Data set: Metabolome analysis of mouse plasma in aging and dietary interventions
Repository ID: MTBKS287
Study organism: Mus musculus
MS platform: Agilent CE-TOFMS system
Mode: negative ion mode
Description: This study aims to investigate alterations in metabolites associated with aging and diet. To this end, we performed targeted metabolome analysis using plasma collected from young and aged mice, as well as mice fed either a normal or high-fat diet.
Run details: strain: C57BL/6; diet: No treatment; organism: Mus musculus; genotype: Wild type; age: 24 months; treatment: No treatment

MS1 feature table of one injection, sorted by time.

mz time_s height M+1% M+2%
118.249 208 2.1e3 - -
61.550 208 1.8e3 - -
118.325 209 2.1e3 - -
118.971 209 1.9e3 - -
118.705 209 1.8e3 - -
61.710 209 1.6e3 - -
92.336 210 3.1e3 - -
60.727 210 3.2e3 - -
118.148 211 2.2e3 - -
121.432 211 2.0e3 - -
194.989 212 1.8e3 - -
61.774 212 1.5e3 - -
60.442 212 4.3e3 - -
61.318 212 2.2e3 - -
134.044 213 2.4e3 - -
119.963 214 7.0e3 - -
150.048 214 1.7e3 - -
118.908 214 1.6e3 - -
60.904 214 2.6e3 - -
61.136 214 2.6e3 - -
120.281 215 5.7e3 - -
61.245 215 2.2e3 - -
123.990 215 2.1e3 - -
92.191 216 4.5e3 - -
92.133 216 9.3e3 - -
120.173 216 7.8e3 - -
94.015 216 4.3e3 - -
92.314 216 3.1e3 - -
92.147 217 1.0e4 - -
60.185 217 6.8e3 - -
77.995 217 3.7e3 - -
61.163 217 2.5e3 - -
60.148 218 7.2e3 - -
61.090 218 3.1e3 - -
61.190 218 2.4e3 - -
118.338 218 2.0e3 - -
121.592 218 1.7e3 - -
119.936 218 7.9e3 - -
60.963 218 2.4e3 - -
682.017 218 1.7e3 - -
96.969 218 1.6e3 - -
120.818 219 2.9e3 - -
118.047 219 2.1e3 - -
120.307 220 5.3e3 - -
61.473 220 1.9e3 - -
118.515 221 2.0e3 - -
118.692 221 1.9e3 - -
121.266 222 2.3e3 - -
121.368 222 2.1e3 - -
121.420 222 2.0e3 - -
194.984 222 1.9e3 - -
60.863 223 2.8e3 - -
58.580 224 3.7e3 - -
119.956 224 7.2e3 - -
60.184 224 7.0e3 - -
60.890 225 2.7e3 - -
118.211 225 2.1e3 - -
92.162 226 5.2e3 - -
60.446 226 4.3e3 - -
120.984 226 2.5e3 - -
118.743 226 1.7e3 - -
92.219 226 3.8e3 - -
106.022 226 2.1e3 - -
61.701 226 1.6e3 - -
120.639 227 3.4e3 - -
60.121 228 9.0e3 - -
60.166 228 7.0e3 - -
60.591 228 3.5e3 - -
121.586 228 1.7e3 - -
61.655 228 1.7e3 - -
58.972 228 4.3e3 - -
60.474 228 4.2e3 - -
60.677 228 3.3e3 - -
60.790 228 3.1e3 - -
117.960 228 1.7e3 - -
73.030 229 1.5e3 - -
61.738 229 1.4e3 - -
120.958 230 2.7e3 - -
60.646 230 3.4e3 - -
60.546 231 3.8e3 - -
123.993 231 2.2e3 - -
294.982 231 1.5e3 - -
118.325 232 2.0e3 - -
194.989 232 1.8e3 - -
59.887 232 8.5e3 - -
120.607 232 3.6e3 - -
118.243 232 2.1e3 - -
92.292 233 3.1e3 - -
60.809 234 2.9e3 - -
60.121 234 9.0e3 - -
118.908 234 1.8e3 - -
118.610 235 1.8e3 - -
92.594 236 1.5e3 - -
77.023 236 3.1e3 - -
61.113 236 2.7e3 - -
60.890 237 2.6e3 - -
61.318 237 2.1e3 - -
92.191 238 4.3e3 - -
92.397 240 2.4e3 - -
96.974 240 1.5e3 - -
59.979 240 1.4e4 - -
60.093 240 1.0e4 - -
60.492 241 4.0e3 - -
60.691 241 3.2e3 - -
121.188 241 2.5e3 - -
682.020 241 1.7e3 - -
61.090 242 3.2e3 - -
59.869 242 8.7e3 - -
60.189 243 6.9e3 - -
118.984 244 1.7e3 - -
194.989 244 1.5e3 - -
92.147 244 8.8e3 - -
60.759 245 3.0e3 - -
92.313 245 2.9e3 - -
60.121 246 8.9e3 - -
92.133 246 8.5e3 - -
60.202 246 6.3e3 - -
61.427 246 1.9e3 - -
61.167 248 2.4e3 - -
118.964 248 1.7e3 - -
121.259 249 2.3e3 - -
60.636 250 3.5e3 - -
123.990 250 2.1e3 - -
92.246 250 3.5e3 - -
61.190 250 2.5e3 - -
118.895 250 1.7e3 - -
58.780 251 4.2e3 - -
61.756 251 1.5e3 - -
121.907 251 1.5e3 - -
119.733 252 1.1e4 - -
59.788 252 1.1e4 - -
58.642 252 4.1e3 - -
94.015 252 4.0e3 - -
118.439 252 2.0e3 - -
118.495 252 2.0e3 - -
61.710 252 1.5e3 - -
120.173 253 8.0e3 - -
60.369 253 4.8e3 - -
155.004 253 1.5e3 - -
58.941 254 4.7e3 - -
106.025 254 2.0e3 - -
118.654 254 1.9e3 - -
117.984 254 1.8e3 - -
60.166 255 6.9e3 - -
58.687 255 4.0e3 - -
92.269 255 3.3e3 - -
61.719 255 1.5e3 - -
60.632 256 3.5e3 - -
92.403 256 2.5e3 - -
58.521 256 2.4e3 - -
77.993 256 3.4e3 - -
94.018 256 3.3e3 - -
60.238 257 6.0e3 - -
120.997 258 2.5e3 - -
61.227 258 2.2e3 - -
118.552 258 1.9e3 - -
60.795 259 2.9e3 - -
120.856 259 2.6e3 - -
121.355 259 2.1e3 - -
60.320 260 5.3e3 - -
58.847 261 4.5e3 - -
58.798 261 4.2e3 - -
121.227 262 2.3e3 - -
123.990 262 2.0e3 - -
121.605 262 1.7e3 - -
119.892 262 7.7e3 - -
96.973 262 1.7e3 - -
120.173 263 7.9e3 - -
61.774 263 1.5e3 - -
92.582 264 1.6e3 - -
118.933 264 1.9e3 - -
58.709 265 4.3e3 - -
61.090 265 3.1e3 - -
60.184 266 6.8e3 - -
58.544 266 2.8e3 - -
92.364 266 2.6e3 - -
61.769 266 1.5e3 - -
58.687 266 4.0e3 - -
60.813 266 2.8e3 - -
118.965 266 1.7e3 - -
121.470 268 1.9e3 - -
119.746 269 1.1e4 - -
61.564 269 1.8e3 - -
58.847 270 4.1e3 - -
118.755 272 1.8e3 - -
118.350 272 2.0e3 - -
73.032 272 1.5e3 - -
121.317 273 2.1e3 - -
77.995 274 3.7e3 - -
106.021 274 1.8e3 - -
92.133 274 9.0e3 - -
120.383 275 4.9e3 - -
60.637 275 3.4e3 - -
61.090 275 3.2e3 - -
61.336 275 2.2e3 - -
120.607 276 3.6e3 - -
120.971 276 2.6e3 - -
120.997 276 2.6e3 - -
119.937 276 7.5e3 - -
118.432 276 2.1e3 - -
